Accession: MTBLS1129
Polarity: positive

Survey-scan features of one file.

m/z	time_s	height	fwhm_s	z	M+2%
270.279	456	3.0e4	3	1	-
313.273	457	3.3e4	3	1	-
282.281	457	3.2e4	4	1	-
368.426	457	8.2e4	3	1	3
331.265	459	1.3e5	2	1	2
725.554	461	4.3e5	3	1	-
263.237	461	3.8e5	3	1	-
808.582	461	3.3e5	3	1	-
780.551	461	1.6e5	3	1	-
337.169	461	1.4e5	3	1	34
245.227	461	8.7e4	3	1	-
754.534	461	4.4e4	3	1	-
778.534	461	4.4e4	3	1	-
811.599	461	3.3e4	4	1	-
319.195	461	2.7e4	3	1	-
782.565	462	8.5e5	3	1	-
804.550	462	7.2e4	3	1	-
752.521	462	4.0e4	3	1	-
768.576	462	3.7e4	3	1	-
850.552	462	3.6e4	3	1	9
828.550	462	3.5e4	3	-	-
281.247	462	3.0e4	3	-	-
782.851	462	3.0e4	3	1	-
313.276	464	9.0e4	3	1	-
282.222	468	2.4e5	2	1	1
552.401	468	2.7e4	3	1	-
512.502	469	2.7e4	4	1	6
339.290	469	2.6e4	3	1	-
198.185	471	7.2e4	90	-	-
307.264	471	6.3e4	3	1	-
488.358	473	3.2e4	76	1	-
559.130	473	2.8e4	3	1	32
90.508	473	4.4e4	25	-	-
139.987	474	1.2e5	26	-	-
565.365	476	4.8e4	3	1	8
141.984	477	4.1e4	26	1	-
494.360	479	1.0e5	4	1	-
516.343	479	3.6e4	4	1	-
125.986	480	2.6e4	1	-	-
389.197	481	2.8e4	3	-	-
760.586	481	4.9e5	43	1	6
697.525	481	1.0e5	14	1	6
333.280	481	6.7e4	2	1	-
520.374	481	4.5e4	4	1	5
377.243	481	2.9e4	2	1	5
675.542	481	9.8e4	12	1	6
758.567	481	8.2e4	43	1	-
406.329	482	1.4e5	5	1	2
338.342	482	9.6e4	4	1	3
537.340	489	3.7e4	42	1	-
701.557	489	3.6e4	14	1	-
782.565	489	1.1e6	3	1	10
808.582	489	4.5e5	3	1	27
725.554	489	4.3e5	3	-	-
780.551	489	2.0e5	3	1	-
804.549	489	1.2e5	3	1	-
806.564	489	1.0e5	8	1	-
723.539	489	1.0e5	3	1	-
830.565	489	9.0e4	3	1	-
778.534	489	7.5e4	3	1	-
832.578	489	6.4e4	3	1	-
756.552	489	6.2e4	24	1	-
828.550	489	5.7e4	3	1	-
754.532	489	5.4e4	3	1	-
727.566	489	4.8e4	3	1	-
768.579	489	4.4e4	3	1	-
782.851	489	4.1e4	3	1	-
752.521	489	3.9e4	3	1	-
850.552	489	3.4e4	3	1	13
493.312	489	4.5e4	57	1	4
581.366	489	3.1e4	18	1	6
196.171	491	2.1e5	60	1	-
310.309	493	3.9e4	3	1	-
284.295	494	3.8e4	3	1	-
473.300	494	5.0e4	3	1	3
451.317	494	3.0e4	3	1	-
336.327	498	3.6e4	2	1	-
605.436	511	3.0e4	4	1	-
561.412	511	3.4e4	4	1	6
517.386	512	2.6e4	4	1	5
413.266	515	4.9e5	3	1	2
391.283	516	6.1e4	4	1	8
338.342	525	1.2e6	3	1	1
321.314	525	2.5e4	3	1	-
279.178	529	2.6e4	2	1	-
284.297	540	2.9e4	2	-	-
553.392	573	1.7e5	3	1	7
531.408	573	7.6e4	3	1	9
429.372	613	2.5e4	5	-	-
369.352	630	5.6e4	1	-	-
124.088	631	3.1e5	6	-	-
102.128	634	2.8e4	6	1	-
144.984	635	1.7e6	2	1	47
103.956	635	1.1e6	2	1	39
537.339	635	8.1e4	3	1	4
493.312	635	7.9e4	3	1	-
581.367	635	7.0e4	2	1	-
449.287	635	6.4e4	3	1	-
413.266	635	5.0e4	2	1	3
625.392	635	4.6e4	2	1	-
405.261	635	4.3e4	3	1	-
147.103	635	3.6e4	1	-	-
118.122	635	3.0e4	6	-	-
158.963	635	2.8e4	3	-	-
669.415	635	2.5e4	2	1	7
106.059	635	2.5e4	1	-	-
165.113	635	2.8e4	1	-	-
725.554	636	8.2e5	1	1	10
850.551	636	6.2e5	1	1	9
876.569	636	2.6e5	1	1	28
798.541	636	2.0e5	1	1	-
848.540	636	1.7e5	1	1	-
824.550	636	1.1e5	2	-	-
247.167	636	8.1e4	1	-	-
828.550	636	6.3e4	2	1	-
822.527	636	5.4e4	1	-	-
349.184	636	5.3e4	2	1	-
808.869	636	3.7e4	1	-	-
305.156	636	3.4e4	2	-	-
782.565	636	3.1e6	2	1	29
808.582	636	1.6e6	1	1	-
780.551	636	9.7e5	2	1	-
806.565	636	4.9e5	2	1	-
832.578	636	2.9e5	2	1	-
754.536	636	2.2e5	2	1	-
756.547	636	1.5e5	2	1	-
804.551	636	1.3e5	2	1	-
766.570	636	1.3e5	1	1	89
834.591	636	1.2e5	2	1	-
782.851	636	1.1e5	1	-	-
790.558	636	4.0e4	1	-	-
723.494	636	3.5e4	2	-	-
830.561	636	3.4e4	2	-	-
816.582	636	3.2e4	2	1	-
810.596	636	9.4e5	2	1	19
214.918	636	3.1e5	2	1	-
344.875	636	5.4e4	2	-	-
239.966	636	5.4e4	2	-	-
786.883	636	5.1e4	2	-	-
844.535	636	5.0e4	2	1	15
778.550	636	4.8e4	1	-	-
836.609	636	4.8e4	2	1	-
779.554	636	4.7e4	1	2	-
232.927	636	4.4e4	1	-	-
474.832	636	3.6e4	1	-	-
791.557	636	3.4e4	2	-	-
764.547	636	3.3e4	2	1	-
198.939	636	3.2e4	2	-	-
793.065	636	3.0e4	1	2	-
362.238	636	2.6e4	3	-	-
870.543	636	2.4e4	2	-	-
760.586	636	6.1e6	2	1	6
786.600	636	2.5e6	2	1	27
758.567	636	2.2e6	2	1	-
703.574	636	1.2e6	2	1	12
732.555	636	4.0e5	2	1	-
399.769	636	3.6e5	2	2	-
478.330	636	2.4e5	2	1	4
371.264	636	2.3e5	2	2	-
744.586	636	2.3e5	2	1	93
760.863	636	2.1e5	2	1	-
734.566	636	1.9e5	2	1	-
412.776	636	1.6e5	2	2	-
398.762	636	1.5e5	2	2	-
504.344	636	1.3e5	2	1	-
724.523	636	1.1e5	2	-	-
772.609	636	9.4e4	2	1	65
770.607	636	7.6e4	2	1	-
184.073	636	6.3e4	2	-	-
813.679	636	6.1e4	2	-	-
506.359	636	5.9e4	2	1	-
411.770	636	5.8e4	2	2	-
750.536	636	5.8e4	2	2	-
391.775	636	5.6e4	2	2	-
814.636	636	5.3e4	2	-	-
718.576	636	4.9e4	2	1	62
424.778	636	4.5e4	2	2	-
752.554	636	4.2e4	2	-	-
385.754	636	4.1e4	2	2	-
321.210	636	4.0e4	2	1	-
464.747	636	3.9e4	2	2	-
319.194	636	3.8e4	2	-	-
731.600	636	3.6e4	2	-	-
392.778	636	3.5e4	2	2	-
594.483	636	3.1e4	2	1	-
381.740	636	3.0e4	2	2	-
502.326	636	2.8e4	2	1	-
795.603	636	2.7e4	1	-	-
271.916	637	6.7e4	2	-	-
603.533	637	2.7e4	3	1	-
407.757	637	2.6e4	3	2	-
139.987	637	2.6e5	4	1	36
230.889	637	6.5e4	5	-	-
98.961	637	4.5e4	4	-	-
137.987	637	1.1e5	5	1	-
163.989	637	3.0e4	3	-	-
96.962	638	6.7e4	6	-	-
165.986	638	3.5e4	4	-	-
369.351	638	2.5e4	4	-	-
230.141	638	5.7e4	6	-	-
241.884	638	3.6e4	3	-	-
225.911	638	2.4e4	3	-	-
172.957	638	5.6e4	3	-	-
131.930	638	3.5e4	3	-	-
174.954	638	2.8e4	3	-	-
124.087	639	5.7e4	5	-	-
142.976	639	3.7e4	10	-	-
90.508	639	2.5e4	5	-	-
128.951	639	2.3e5	38	-	-
89.507	639	5.2e4	16	-	-
169.977	639	3.6e4	25	-	-
81.521	641	2.9e4	9	-	-
158.962	641	8.8e4	14	-	-
130.967	642	2.9e5	14	-	-
125.987	642	2.5e5	19	-	-
219.899	642	2.9e4	10	-	-
97.992	643	7.1e4	14	-	-
208.943	644	2.9e4	16	1	-
113.964	656	4.0e5	40	-	-
154.990	656	7.5e4	39	1	-
214.919	660	1.0e6	1	-	-
84.960	660	8.2e5	1	-	-
232.929	660	1.1e5	2	-	-
298.044	660	7.7e4	2	-	-
241.981	660	3.3e4	3	-	-
316.055	660	3.1e4	2	-	-
182.985	660	4.9e4	27	-	-
141.960	665	3.4e5	40	-	-
214.919	690	9.6e5	1	1	-
84.960	690	8.8e5	1	1	1
232.930	690	1.1e5	1	-	-
298.044	690	9.7e4	1	-	-
316.053	690	3.4e4	1	-	-
88.952	690	2.6e4	2	-	-
